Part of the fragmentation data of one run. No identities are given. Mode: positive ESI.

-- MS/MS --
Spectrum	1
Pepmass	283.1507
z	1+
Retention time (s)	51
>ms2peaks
{283.151, 100}
{196.133, 16}
{87.865, 10}
{196.003, 9}
{89.059, 9}

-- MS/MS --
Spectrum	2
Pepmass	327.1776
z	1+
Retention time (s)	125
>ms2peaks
{327.177, 100}
{309.166, 25}
{249.932, 6}
{120.844, 6}

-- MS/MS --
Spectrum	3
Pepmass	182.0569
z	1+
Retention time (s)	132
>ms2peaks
{182.057, 100}
{95.049, 13}
{99.044, 11}
{139.039, 10}
{166.062, 10}
{121.065, 8}
{135.080, 8}
{99.029, 7}
{163.075, 7}
{167.067, 6}
{71.050, 6}
{61.024, 6}
{105.133, 5}
{73.996, 5}

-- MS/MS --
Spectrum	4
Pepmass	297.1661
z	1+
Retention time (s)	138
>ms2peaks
{297.167, 100}
{239.126, 17}
{232.928, 8}
{97.935, 3}
{77.926, 3}

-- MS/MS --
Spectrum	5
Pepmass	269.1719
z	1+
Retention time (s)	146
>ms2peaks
{269.172, 100}
{257.739, 2}
{193.249, 2}
{231.938, 2}

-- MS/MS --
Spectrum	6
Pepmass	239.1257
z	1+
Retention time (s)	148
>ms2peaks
{239.125, 100}
{126.055, 34}
{84.960, 7}
{227.737, 6}
{141.927, 5}

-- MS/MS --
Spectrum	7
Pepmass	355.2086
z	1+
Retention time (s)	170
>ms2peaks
{355.209, 100}
{337.161, 2}
{241.926, 2}
{91.043, 1}
{111.910, 1}

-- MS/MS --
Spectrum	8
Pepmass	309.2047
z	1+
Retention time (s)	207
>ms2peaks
{309.203, 100}
{123.080, 14}
{93.070, 14}
{99.080, 13}
{163.112, 12}
{291.157, 12}
{291.194, 11}
{81.070, 11}
{109.065, 10}
{99.044, 10}
{85.065, 9}
{273.184, 9}
{107.085, 8}
{107.049, 8}
{109.101, 8}
{125.096, 8}
{111.080, 8}
{165.090, 7}

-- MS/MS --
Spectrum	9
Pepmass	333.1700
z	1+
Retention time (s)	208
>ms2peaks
{333.167, 100}
{99.044, 7}
{147.117, 6}
{109.065, 6}
{60.045, 6}
{56.002, 5}

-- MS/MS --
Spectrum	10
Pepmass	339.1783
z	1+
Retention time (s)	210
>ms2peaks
{339.177, 100}
{125.059, 8}
{309.739, 8}
{277.182, 8}
{286.682, 8}
{95.049, 7}
{298.336, 7}
{304.974, 6}
{229.137, 6}

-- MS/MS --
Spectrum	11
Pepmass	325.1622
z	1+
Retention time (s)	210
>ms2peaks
{325.162, 100}
{99.044, 12}
{97.065, 8}
{101.060, 7}
{301.094, 6}
{125.096, 5}
{303.814, 5}
{111.080, 5}
{177.132, 5}
{137.096, 5}
{87.888, 5}
{69.034, 5}

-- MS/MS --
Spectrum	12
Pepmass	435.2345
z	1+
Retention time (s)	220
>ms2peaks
{435.229, 100}
{417.268, 4}
{385.087, 2}

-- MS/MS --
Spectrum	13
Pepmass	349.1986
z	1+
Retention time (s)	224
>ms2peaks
{349.198, 100}
{60.045, 2}
{93.070, 2}
{99.044, 2}
{123.080, 1}
{207.099, 1}
{165.091, 1}
{331.188, 1}
{163.112, 1}
{145.101, 1}
{108.939, 1}
{249.110, 1}
{333.681, 1}
{101.901, 1}
{131.085, 1}
{85.065, 1}

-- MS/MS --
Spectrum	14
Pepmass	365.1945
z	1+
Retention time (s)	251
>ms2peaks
{365.191, 100}
{99.044, 14}
{95.086, 10}
{149.096, 10}
{291.157, 9}
{111.081, 9}
{347.184, 8}
{107.086, 8}
{105.069, 7}
{125.059, 6}
{71.049, 6}
{90.966, 6}
{93.070, 6}
{187.913, 6}

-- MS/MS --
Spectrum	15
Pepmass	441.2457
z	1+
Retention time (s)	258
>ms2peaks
{197.078, 100}
{125.096, 74}
{211.093, 71}
{267.121, 64}
{253.106, 59}
{433.745, 55}
{165.089, 48}
{333.405, 47}
{422.891, 45}
{183.990, 42}
{397.304, 42}
{97.101, 40}
{104.864, 36}

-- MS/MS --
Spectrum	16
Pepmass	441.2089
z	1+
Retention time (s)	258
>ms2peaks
{211.095, 100}
{197.079, 100}
{267.121, 84}
{83.085, 67}
{125.113, 56}
{306.312, 54}
{119.085, 50}
{55.055, 50}
{79.054, 47}

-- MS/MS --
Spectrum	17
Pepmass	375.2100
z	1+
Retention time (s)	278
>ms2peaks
{375.215, 100}
{357.202, 8}
{127.112, 6}
{95.085, 6}
{163.111, 6}
{289.140, 6}
{280.068, 6}
{123.080, 6}

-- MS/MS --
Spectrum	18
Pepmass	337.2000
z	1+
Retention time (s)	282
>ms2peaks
{337.198, 100}
{319.189, 8}
{151.111, 7}
{323.896, 6}
{258.161, 6}
{273.844, 6}
{241.944, 6}
{95.071, 5}
{70.933, 5}

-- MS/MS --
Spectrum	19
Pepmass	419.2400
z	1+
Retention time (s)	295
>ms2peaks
{361.234, 100}
{219.099, 40}
{148.062, 33}
{158.945, 29}
{154.094, 28}

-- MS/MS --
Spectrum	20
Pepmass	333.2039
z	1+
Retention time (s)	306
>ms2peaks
{333.203, 100}
{95.085, 8}
{163.111, 8}
{237.901, 7}
{121.101, 6}
{91.866, 6}

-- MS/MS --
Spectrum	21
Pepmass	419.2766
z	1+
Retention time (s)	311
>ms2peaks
{419.278, 100}
{126.036, 9}
{302.817, 8}
{109.101, 7}

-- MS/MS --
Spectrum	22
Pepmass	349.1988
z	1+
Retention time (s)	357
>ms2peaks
{349.199, 100}
{201.874, 4}
{321.039, 3}
{158.989, 3}
{245.310, 3}
{99.044, 3}
{139.165, 3}

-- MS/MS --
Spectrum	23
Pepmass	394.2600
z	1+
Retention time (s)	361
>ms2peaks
{394.265, 100}
{109.101, 4}
{316.902, 4}
{173.133, 4}
{93.069, 4}

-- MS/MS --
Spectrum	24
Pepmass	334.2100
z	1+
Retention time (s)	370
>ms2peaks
{334.205, 100}
{81.070, 14}
{77.078, 10}
{130.836, 10}

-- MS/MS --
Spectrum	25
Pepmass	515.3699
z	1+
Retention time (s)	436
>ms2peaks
{399.287, 100}
{515.371, 56}
{457.329, 19}
{400.288, 16}
{410.390, 4}
{102.060, 4}
{213.985, 4}
{176.855, 4}
{181.018, 4}
{62.035, 3}

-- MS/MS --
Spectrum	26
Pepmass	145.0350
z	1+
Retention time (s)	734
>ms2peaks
{122.019, 100}
{121.966, 35}
{84.960, 16}
{97.007, 9}
{62.929, 6}
{103.955, 4}
{102.970, 4}

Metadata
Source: Homo sapiens
Acquired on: Q Exactive
Preparation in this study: Stool extracted with ethanol-water (9:1); reverse-phase C18 LC-MS/MS on a Q Exactive, positive electrospray mode, 5 uL injection.
Study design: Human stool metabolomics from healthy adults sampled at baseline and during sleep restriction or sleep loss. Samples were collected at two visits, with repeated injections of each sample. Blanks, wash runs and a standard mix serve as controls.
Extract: ethanol-water (9:1)
Time: visit 1
Method: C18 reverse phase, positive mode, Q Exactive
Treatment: sleep restriction/sleep loss
Material: stool
Title: ONR Primary - Stool
